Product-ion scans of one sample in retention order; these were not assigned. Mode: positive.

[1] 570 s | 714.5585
abundant, over 20% at m/z 262.2556.
less abundant, 5 to 20% at m/z 250.2563, 263.2579, 272.2614, 280.2664, 504.4810, 516.4839, 517.4879, 518.4962, 534.4925, 535.4963, 696.5480.
low abundance, up to 5% at m/z 121.1024, 233.2281, 245.2296, 251.2590, 264.2696, 281.2694, 505.4854, 697.5508, 711.5423.

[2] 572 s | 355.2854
abundant, over 20% at m/z 355.2863.
less abundant, 5 to 20% at m/z 354.3810, 354.4143, 355.4125.

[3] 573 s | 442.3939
abundant, over 20% at m/z 95.0856, 133.1013, 177.1672, 259.0378, 333.1102, 371.1676, 389.1774.

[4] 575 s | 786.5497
abundant, over 20% at m/z 786.5490.
low abundance, up to 5% at m/z 99.0801, 115.0755, 117.0922, 157.1046, 175.1344, 177.1199, 184.0751, 186.1263, 233.1764, 244.1661, 260.2389, 261.2213, 313.1984, 331.2148, 332.2219, 389.2554, 390.2604, 447.2975, 448.2996, 487.3322, 503.3185, 505.3387, 506.3422, 563.3831, 564.3871, 588.5323, 619.4093, 621.4207, 622.4261, 679.4642, 680.4720, 737.5084, 738.5134, 783.5187, 783.6046.

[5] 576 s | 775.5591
abundant, over 20% at m/z 99.0809, 117.0928, 157.1052, 175.1344, 184.0745, 186.1256, 233.1766, 389.2548, 390.2569, 447.2984, 505.3387, 563.3829, 621.4246, 679.4691, 737.5092.
less abundant, 5 to 20% at m/z 87.0469, 108.0864, 115.0766, 118.0959, 137.1087, 157.1229, 176.1391, 215.1488, 291.2188, 313.2008, 331.2153, 429.2860, 445.2814, 448.3031, 503.3272, 506.3424, 561.3666, 564.3873, 622.4285, 680.4676, 738.5165.

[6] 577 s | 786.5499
abundant, over 20% at m/z 786.5491.
low abundance, up to 5% at m/z 99.0814, 115.0768, 117.0922, 157.1048, 157.1252, 175.1348, 184.0741, 186.1259, 233.1739, 244.1662, 260.2408, 261.2242, 273.1887, 278.2504, 313.2014, 331.2160, 371.2410, 389.2558, 390.2615, 447.2975, 448.3011, 505.3380, 506.3478, 563.3822, 564.3848, 570.5283, 588.5397, 621.4263, 622.4324, 679.4656, 680.4707, 737.5087, 738.5172, 783.6025, 784.5901.

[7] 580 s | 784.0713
abundant, over 20% at m/z 99.0826, 115.0766, 117.0926, 157.1034, 157.1241, 175.1338, 184.0737, 186.1270, 233.1754, 313.2024, 331.2118, 389.2556, 445.2808, 447.2961, 448.3015, 505.3397, 506.3458, 563.3814, 564.3806, 621.4243, 622.4293, 679.4680, 680.4675, 737.5091.
less abundant, 5 to 20% at m/z 167.1451, 215.1465, 244.1685, 260.2408, 276.2349, 291.2203, 387.2420, 390.2623, 503.3201, 604.5381, 619.4045, 738.5089.

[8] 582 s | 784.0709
abundant, over 20% at m/z 115.0757, 117.0919, 157.1054, 157.1238, 175.1334, 186.1271, 233.1767, 244.1703, 331.2145, 389.2538, 445.2849, 447.2948, 448.3025, 505.3406, 563.3865, 564.3814, 621.4213, 622.4248, 679.4674, 680.4636, 737.5168, 738.5106.
less abundant, 5 to 20% at m/z 173.1216, 184.0729, 273.1920, 313.2023, 337.1084, 387.2390, 390.2558, 503.3221, 506.3465, 604.5342, 619.4161, 677.4469, 735.4951.

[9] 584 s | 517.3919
abundant, over 20% at m/z 233.1170, 517.3913.
less abundant, 5 to 20% at m/z 234.1196, 235.1313.
low abundance, up to 5% at m/z 125.0617, 251.1269, 411.3639, 503.3036.

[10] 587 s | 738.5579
abundant, over 20% at m/z 738.5577.
low abundance, up to 5% at m/z 421.2383, 735.5068, 736.0087, 736.4367, 736.5151.

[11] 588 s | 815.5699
abundant, over 20% at m/z 815.5707.
less abundant, 5 to 20% at m/z 447.2958.
low abundance, up to 5% at m/z 99.0816, 115.0765, 117.0919, 157.1056, 175.1340, 186.1253, 215.1480, 233.1764, 244.1682, 313.2002, 331.2127, 371.2431, 389.2562, 390.2605, 429.2909, 448.3050, 505.3384, 506.3400, 561.3668, 563.3817, 564.3808, 603.4079, 619.4141, 621.4240, 622.4247, 634.5875, 635.5838, 652.5969, 679.4707, 680.4664, 737.5042, 738.5074, 795.5521, 796.5568.

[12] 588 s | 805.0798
abundant, over 20% at m/z 99.0817, 108.0866, 115.0769, 117.0923, 157.1059, 157.1225, 175.1347, 186.1253, 233.1753, 313.2004, 331.2122, 389.2542, 447.2959, 505.3385, 563.3817, 621.4252, 622.4247, 679.4688, 680.4655, 737.5108, 795.5542.
less abundant, 5 to 20% at m/z 87.0458, 137.1073, 215.1452, 291.2175, 387.2388, 390.2570, 445.2795, 448.3060, 503.3189, 506.3431, 561.3595, 564.3850, 619.4041, 677.4543, 738.5119.

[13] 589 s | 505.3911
abundant, over 20% at m/z 505.3913.
less abundant, 5 to 20% at m/z 250.2539, 262.2569, 280.2665.
low abundance, up to 5% at m/z 221.1552, 337.1093, 503.3646.

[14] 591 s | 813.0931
abundant, over 20% at m/z 115.0747, 117.0921, 157.1051, 157.1249, 175.1336, 186.1263, 215.1490, 233.1775, 244.1673, 273.1883, 313.2025, 331.2126, 389.2554, 447.2977, 448.3010, 505.3391, 506.3404, 563.3814, 564.3845, 621.4235, 622.4244, 634.5842, 652.5975, 679.4680, 680.4675, 737.5088, 795.5486.
less abundant, 5 to 20% at m/z 99.0816, 108.0867, 371.2395, 390.2559, 445.2820, 561.3666, 635.5894, 738.5114, 796.5583.

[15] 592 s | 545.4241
abundant, over 20% at m/z 261.1479, 545.4220.
less abundant, 5 to 20% at m/z 262.1532.
low abundance, up to 5% at m/z 81.0741, 163.1149, 174.0720, 337.1101, 447.2931.

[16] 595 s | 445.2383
abundant, over 20% at m/z 443.3404, 445.2367.
less abundant, 5 to 20% at m/z 179.0682, 259.0361, 315.0986, 389.1740.
low abundance, up to 5% at m/z 343.1746, 390.1803.

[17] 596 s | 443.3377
abundant, over 20% at m/z 443.3393.
less abundant, 5 to 20% at m/z 95.0871, 315.0957, 333.1083, 389.1741.
low abundance, up to 5% at m/z 179.0701, 343.1664, 441.3286.

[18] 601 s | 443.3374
abundant, over 20% at m/z 443.3369.
less abundant, 5 to 20% at m/z 389.1747, 441.3269.
low abundance, up to 5% at m/z 95.0863, 255.2106, 259.0363, 315.0988, 367.3376.

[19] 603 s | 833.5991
abundant, over 20% at m/z 87.0457, 99.0816, 115.0761, 117.0919, 157.1080, 157.1232, 175.1337, 186.1264, 233.1781, 313.2014, 331.2115, 389.2559, 447.2975, 505.3392, 563.3806, 564.3846, 621.4212, 622.4303, 679.4672, 737.5118, 738.5164, 795.5450.
less abundant, 5 to 20% at m/z 108.0872, 273.1850, 291.2184, 371.2415, 390.2560, 429.2866, 445.2794, 448.2992, 503.3246, 506.3416, 561.3647, 619.4160, 677.4514, 680.4677.

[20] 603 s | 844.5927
abundant, over 20% at m/z 844.5906.
less abundant, 5 to 20% at m/z 447.2944, 505.3401, 563.3812, 621.4237.
low abundance, up to 5% at m/z 81.0308, 99.0824, 117.0912, 157.1064, 157.1210, 175.1340, 186.1252, 206.1429, 215.1476, 233.1768, 244.1688, 273.1884, 291.2192, 313.2014, 331.2124, 389.2540, 390.2587, 448.3043, 503.3210, 506.3407, 561.3669, 564.3813, 619.4052, 622.4293, 679.4645, 680.4713, 737.5093, 738.5140, 795.5492, 796.5539, 842.6142.

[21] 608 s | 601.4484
abundant, over 20% at m/z 317.1750, 411.3658, 412.3681.
less abundant, 5 to 20% at m/z 413.3721, 601.4499.
low abundance, up to 5% at m/z 318.1770.

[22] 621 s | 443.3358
abundant, over 20% at m/z 443.3370.
low abundance, up to 5% at m/z 139.0769, 315.0967, 333.1053, 441.3178.

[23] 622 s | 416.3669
abundant, over 20% at m/z 150.0686, 151.0763, 416.3671.
less abundant, 5 to 20% at m/z 152.0812, 191.1075.
low abundance, up to 5% at m/z 122.0745, 123.0800, 164.0831, 177.0916, 192.1117, 205.1225.

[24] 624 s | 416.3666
abundant, over 20% at m/z 151.0759, 416.3678.
less abundant, 5 to 20% at m/z 150.0690, 152.0816, 164.0844, 191.1080.
low abundance, up to 5% at m/z 122.0722, 123.0804, 165.0956, 173.0946, 177.0895, 178.1034, 205.1238, 414.3300.

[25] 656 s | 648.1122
abundant, over 20% at m/z 648.1141.
less abundant, 5 to 20% at m/z 117.0921, 174.0740, 175.1337, 203.0939, 232.1147, 249.0650, 261.1346, 307.1063, 337.1066, 380.2485, 389.2536, 409.2709, 438.2924, 447.2948, 505.3387, 563.3809, 621.4253.
low abundance, up to 5% at m/z 87.0454, 154.0567, 155.0794, 209.0316, 233.1748, 313.1993, 331.2104, 347.1355, 351.2278, 371.2469, 409.7701, 448.2967, 467.3168, 467.8141, 481.2303, 496.3307, 539.2750, 622.4224.

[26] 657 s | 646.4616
abundant, over 20% at m/z 87.0455, 99.0816, 117.0920, 155.0801, 157.1045, 174.0739, 175.0729, 175.1352, 186.1250, 203.0948, 204.0912, 232.1138, 233.1127, 233.1748, 249.0637, 261.1354, 307.1073, 337.1084, 351.2269, 371.2471, 380.2486, 389.2552, 409.2678, 438.2943, 438.7914, 447.2929, 467.3157, 496.3296, 505.3374, 539.2707, 554.3726, 563.3809, 564.3809, 597.3182, 621.4196, 622.4296.

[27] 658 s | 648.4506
abundant, over 20% at m/z 648.4467.
less abundant, 5 to 20% at m/z 117.0914, 174.0717, 175.0712, 203.0956, 204.0920, 209.0351, 232.1126, 249.0632, 337.1061, 389.2531, 438.2895, 447.2952, 467.3076, 505.3348, 563.3828, 621.4230.
low abundance, up to 5% at m/z 115.0768, 155.0808, 157.1245, 175.1319, 233.1158, 251.0595, 261.1368, 307.1088, 365.1432, 371.2437, 380.2450, 409.2676, 423.1888, 438.7922, 448.2980, 496.3391, 539.2747, 597.3151, 622.4288.

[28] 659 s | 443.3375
abundant, over 20% at m/z 443.3368.
less abundant, 5 to 20% at m/z 389.1721.
low abundance, up to 5% at m/z 179.0667, 259.0389, 333.1106, 441.3224.

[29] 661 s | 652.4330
abundant, over 20% at m/z 232.1144, 337.1078, 338.1106, 649.1129.
less abundant, 5 to 20% at m/z 99.0808, 155.0806, 174.0721, 175.0741, 175.1320, 183.0795, 203.0937, 204.0937, 209.0364, 247.0518, 249.0649, 251.0633, 261.1378, 289.0948, 305.0917, 307.1074, 363.1366, 365.1483, 389.2523, 423.1954, 447.2975, 481.2297, 483.2319, 505.3365, 539.2686, 563.3821, 564.3821, 597.3201, 599.3071, 621.4272, 648.7858, 649.4498.

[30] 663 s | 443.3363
abundant, over 20% at m/z 443.3387.
less abundant, 5 to 20% at m/z 389.1754, 441.3232.
low abundance, up to 5% at m/z 179.0744, 259.0362, 315.0981.

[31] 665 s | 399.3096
abundant, over 20% at m/z 396.4262, 399.3107.
less abundant, 5 to 20% at m/z 397.4270.
low abundance, up to 5% at m/z 135.1189, 397.3846.

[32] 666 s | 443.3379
abundant, over 20% at m/z 443.3381.
less abundant, 5 to 20% at m/z 179.0699, 315.1020, 389.1714.
low abundance, up to 5% at m/z 277.0361, 441.3222.

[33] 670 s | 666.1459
abundant, over 20% at m/z 115.0768, 117.0909, 157.1214, 174.0739, 175.1337, 186.1254, 203.0940, 215.1494, 232.1152, 273.1927, 331.2097, 351.2307, 380.7463, 389.2527, 409.2707, 409.7758, 438.2910, 438.7931, 447.2947, 448.3039, 467.3116, 467.8118, 495.3311, 496.3291, 496.8335, 503.3170, 505.3355, 506.3387, 525.3492, 525.8564, 554.3759, 563.3820, 564.3819, 621.4250, 622.4266, 663.4692.

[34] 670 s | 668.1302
abundant, over 20% at m/z 668.1313.
less abundant, 5 to 20% at m/z 117.0907, 155.0798, 157.1026, 174.0722, 175.1336, 203.0945, 204.0928, 232.1155, 233.1154, 249.0668, 351.2262, 380.2506, 389.2517, 409.2686, 438.2878, 438.7956, 447.2988, 448.3051, 467.3114, 467.8158, 496.3334, 505.3388, 506.3449, 525.3518, 554.3835, 563.3809, 564.3884, 621.4278, 622.4224.
low abundance, up to 5% at m/z 157.1247, 175.0710, 186.1257, 233.1771, 261.1350, 496.8416.

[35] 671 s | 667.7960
abundant, over 20% at m/z 667.7960.
less abundant, 5 to 20% at m/z 117.0909, 232.1169, 351.2263, 380.2488, 389.2534, 409.2709, 438.2947, 447.2950, 448.2980, 467.3112, 496.3358, 505.3371, 563.3785, 621.4232.
low abundance, up to 5% at m/z 99.0809, 155.0811, 157.1049, 157.1231, 174.0713, 175.1345, 186.1252, 203.0955, 233.1772, 249.0670, 261.1360, 262.1332, 313.1996, 380.7519, 496.8328, 506.3453, 525.3549, 554.3811, 564.3873, 597.3101, 655.3503.

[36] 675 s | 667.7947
abundant, over 20% at m/z 667.7944.
less abundant, 5 to 20% at m/z 117.0925, 174.0734, 186.1249, 203.0944, 389.2537, 409.2708, 438.2879, 447.2938, 505.3367, 563.3783, 621.4208.
low abundance, up to 5% at m/z 99.0808, 155.0819, 175.0694, 175.1336, 232.1147, 233.1150, 249.0634, 261.1366, 290.1576, 305.0918, 307.1077, 328.1846, 380.2471, 409.7681, 423.1903, 438.7908, 448.3015, 467.3158, 496.3350, 525.3560, 539.2775, 564.3896, 597.3179, 622.4277.

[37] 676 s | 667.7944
abundant, over 20% at m/z 667.7960.
less abundant, 5 to 20% at m/z 117.0915, 174.0719, 175.1348, 203.0952, 232.1153, 233.1154, 261.1370, 380.2480, 389.2553, 409.2682, 438.2904, 447.2949, 467.8183, 496.3374, 505.3347, 563.3815, 621.4227.
low abundance, up to 5% at m/z 157.1025, 157.1227, 175.0693, 186.1259, 204.0932, 249.0618, 262.1347, 290.1565, 307.1091, 351.2320, 371.2437, 380.7540, 438.7955, 467.3151, 506.3468, 525.3556, 564.3822, 622.4204.

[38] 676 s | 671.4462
abundant, over 20% at m/z 667.7921, 668.1312, 668.4659, 668.8038.
less abundant, 5 to 20% at m/z 99.0799, 117.0920, 155.0774, 174.0732, 175.1340, 203.0946, 204.0915, 209.0317, 232.1134, 233.1142, 247.0484, 249.0620, 251.0595, 261.1382, 305.0904, 307.1036, 347.1382, 365.1512, 367.1430, 389.2523, 423.1939, 447.2965, 481.2324, 483.2265, 505.3435, 539.2780, 563.3807, 597.3171, 621.4298, 655.3597, 667.4623, 669.1290.

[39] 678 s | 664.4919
abundant, over 20% at m/z 99.0804, 117.0908, 157.1046, 157.1226, 175.1336, 203.0905, 232.1157, 233.1760, 313.2004, 380.2478, 389.2564, 409.2688, 438.2876, 438.7901, 439.2096, 447.2955, 467.3124, 495.2695, 496.2775, 496.3334, 496.8375, 505.3384, 525.3561, 525.8558, 551.3317, 552.3381, 554.3742, 563.3779, 607.3938, 608.4001, 621.4320.
less abundant, 5 to 20% at m/z 186.1268, 380.7491, 409.7704, 467.8074, 506.3458.

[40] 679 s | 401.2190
abundant, over 20% at m/z 352.6817, 399.3118.
less abundant, 5 to 20% at m/z 105.0356, 147.1152, 248.0708, 250.0624, 264.1031, 353.1828, 353.6770.
low abundance, up to 5% at m/z 117.9607, 191.1502, 208.0445, 246.0950, 265.1070, 271.1130, 344.6650, 345.6635, 354.1818.

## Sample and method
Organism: Homo sapiens
Mass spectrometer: maXis
Preparation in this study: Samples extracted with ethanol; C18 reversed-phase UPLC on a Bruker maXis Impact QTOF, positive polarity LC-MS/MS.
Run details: clinical group: healthy late preterm infant; material: feces; method: C18 RP-UPLC maXis Impact positive mode
Tags: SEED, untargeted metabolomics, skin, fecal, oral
